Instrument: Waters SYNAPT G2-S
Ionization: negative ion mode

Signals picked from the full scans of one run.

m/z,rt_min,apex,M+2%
257.103,2.88,1.7e3,-
245.139,2.88,1.2e3,-
326.084,2.88,1.2e3,-
647.133,2.88,1.1e3,-
295.013,2.88,9.4e2,-
465.104,2.88,7.8e2,-
343.141,2.88,7.4e2,-
214.965,2.88,6.4e2,-
290.107,2.88,6.1e2,-
259.995,2.88,5.4e2,-
201.023,2.88,5.3e2,-
343.105,2.88,4.2e2,-
281.141,2.88,4.1e2,-
262.012,2.88,3.0e2,-
167.071,2.88,3.0e2,-
499.151,2.90,2.4e3,-
557.135,2.90,2.3e3,-
427.198,2.90,2.3e3,-
521.131,2.90,1.7e3,-
292.123,2.90,1.6e3,-
419.193,2.90,1.4e3,-
319.086,2.90,1.0e3,-
367.144,2.90,9.8e2,-
440.157,2.90,9.5e2,-
404.176,2.90,8.6e2,-
481.102,2.90,5.3e2,-
573.130,2.90,5.0e2,-
309.102,2.92,5.3e3,-
547.148,2.92,4.3e3,-
284.024,2.92,3.5e3,-
277.129,2.92,3.1e3,-
385.114,2.92,2.2e3,-
423.132,2.92,1.2e3,-
523.148,2.92,1.1e3,-
265.085,2.92,1.0e3,-
705.206,2.92,8.8e2,-
229.108,2.92,7.8e2,-
279.045,2.92,7.3e2,-
233.012,2.92,7.1e2,-
301.166,2.92,6.8e2,-
273.171,2.92,6.3e2,-
459.189,2.92,5.6e2,-
427.163,2.92,5.4e2,-
425.181,2.92,4.1e2,-
387.131,2.92,3.5e2,-
194.082,2.94,5.4e3,-
364.181,2.94,4.7e3,-
138.092,2.94,3.9e3,-
223.061,2.94,3.2e3,-
849.285,2.94,3.0e3,-
335.171,2.94,2.0e3,-
236.094,2.94,1.6e3,-
347.172,2.94,1.1e3,-
463.088,2.94,9.0e2,-
333.192,2.94,6.5e2,-
103.003,2.94,4.9e2,-
389.183,2.94,3.6e2,-
513.072,2.96,3.1e3,-
201.113,2.96,2.3e3,-
847.270,2.96,1.3e3,-
271.155,2.96,1.1e3,-
380.100,2.96,1.1e3,-
363.076,2.96,8.1e2,-
344.117,2.96,3.3e2,-
558.146,2.96,3.2e2,-
204.066,2.98,3.9e3,-
467.061,2.98,3.0e3,-
303.109,2.98,2.6e3,-
307.140,2.98,2.3e3,-
477.105,2.98,2.2e3,-
119.050,2.98,1.6e3,-
221.085,2.98,6.0e2,-
595.134,2.98,5.6e2,-
268.037,2.98,4.9e2,-
538.129,2.98,4.6e2,-
559.142,2.98,3.6e2,-
171.103,3.00,5.2e3,-
416.193,3.00,2.8e3,-
301.087,3.00,1.1e3,-
153.092,3.00,1.1e3,-
307.177,3.00,9.0e2,-
257.139,3.00,7.3e2,-
1003.214,3.00,5.5e2,-
247.840,3.00,4.3e2,-
397.114,3.00,4.0e2,-
449.204,3.00,3.9e2,-
238.071,3.00,3.2e2,-
318.138,3.02,3.9e3,-
427.199,3.02,2.3e3,-
491.155,3.02,1.1e3,-
377.182,3.02,5.8e2,-
232.876,3.02,4.1e2,-
245.093,3.03,5.0e3,-
413.146,3.03,1.8e3,-
239.091,3.03,1.5e3,-
337.058,3.03,1.3e3,-
196.061,3.03,1.1e3,-
225.114,3.03,8.6e2,-
319.213,3.03,8.2e2,-
203.083,3.03,6.2e2,-
342.100,3.03,5.1e2,-
285.040,3.03,4.9e2,-
521.135,3.03,4.0e2,-
301.057,3.03,3.7e2,-
164.035,3.05,4.9e3,-
120.045,3.05,2.2e3,-
283.061,3.05,1.9e3,-
296.114,3.05,1.5e3,-
136.040,3.05,1.1e3,-
187.097,3.05,6.1e2,-
331.141,3.05,5.4e2,-
342.026,3.05,5.1e2,-
381.179,3.05,4.3e2,-
215.128,3.05,3.6e2,-
362.167,3.05,3.1e2,-
485.068,3.07,1.2e3,-
339.074,3.07,7.6e2,-
524.217,3.07,5.0e2,-
287.059,3.07,3.6e2,-
310.107,3.07,2.9e2,-
595.170,3.08,4.6e3,-
371.133,3.08,2.7e3,-
469.101,3.08,2.5e3,-
397.152,3.08,2.1e3,-
403.162,3.08,1.4e3,-
475.089,3.08,1.2e3,-
287.151,3.08,1.2e3,-
515.082,3.08,1.1e3,-
129.092,3.08,1.0e3,-
155.107,3.08,1.0e3,-
339.055,3.08,8.8e2,-
341.091,3.08,7.7e2,-
461.111,3.08,7.0e2,-
665.213,3.08,6.3e2,-
305.161,3.08,5.4e2,-
173.117,3.08,4.8e2,-
387.110,3.08,4.4e2,-
113.024,3.10,5.2e3,-
165.019,3.10,5.1e3,-
361.151,3.10,4.5e3,-
128.108,3.10,3.2e3,-
292.048,3.10,3.1e3,-
199.097,3.10,2.9e3,-
469.077,3.10,2.7e3,-
583.018,3.10,2.2e3,-
258.135,3.10,8.4e2,-
491.160,3.10,8.1e2,-
346.134,3.10,7.2e2,-
150.092,3.10,5.0e2,-
137.023,3.10,4.6e2,-
231.086,3.10,4.5e2,-
531.085,3.10,4.4e2,-
411.131,3.10,4.2e2,-
178.088,3.10,3.1e2,-
433.115,3.12,3.6e3,10
289.166,3.12,2.3e3,-
405.120,3.12,1.5e3,-
518.170,3.12,1.3e3,-
223.061,3.12,9.5e2,-
565.122,3.12,8.6e2,-
503.157,3.12,8.0e2,-
379.178,3.12,7.5e2,-
372.149,3.12,6.2e2,-
218.086,3.12,5.5e2,-
256.119,3.12,5.3e2,-
429.086,3.12,3.8e2,-
303.054,3.12,3.3e2,-
336.149,3.12,3.2e2,-
433.079,3.15,1.2e3,-
413.147,3.15,1.2e3,-
375.131,3.15,1.1e3,-
283.156,3.15,6.0e2,-
451.127,3.15,5.9e2,-
282.098,3.15,4.8e2,-
174.956,3.15,4.7e2,-
229.109,3.15,4.5e2,-
531.048,3.15,3.8e2,-
197.119,3.15,2.9e2,-
183.102,3.16,3.6e3,-
399.167,3.16,3.0e3,-
211.061,3.16,1.8e3,-
302.053,3.16,9.2e2,-
306.139,3.16,8.4e2,-
247.840,3.16,5.8e2,-
124.007,3.16,4.7e2,-
539.123,3.16,4.0e2,-
333.119,3.16,3.7e2,-
374.128,3.16,3.1e2,-
262.113,3.18,3.1e3,-
637.144,3.18,2.8e3,-
379.213,3.18,2.6e3,-
307.140,3.18,1.5e3,-
133.069,3.18,7.2e2,-
261.114,3.18,4.5e2,-
460.126,3.18,4.2e2,-
315.181,3.18,3.6e2,-
167.071,3.18,3.2e2,-
269.142,3.18,3.2e2,-
248.093,3.20,3.2e3,-
358.151,3.20,3.1e3,-
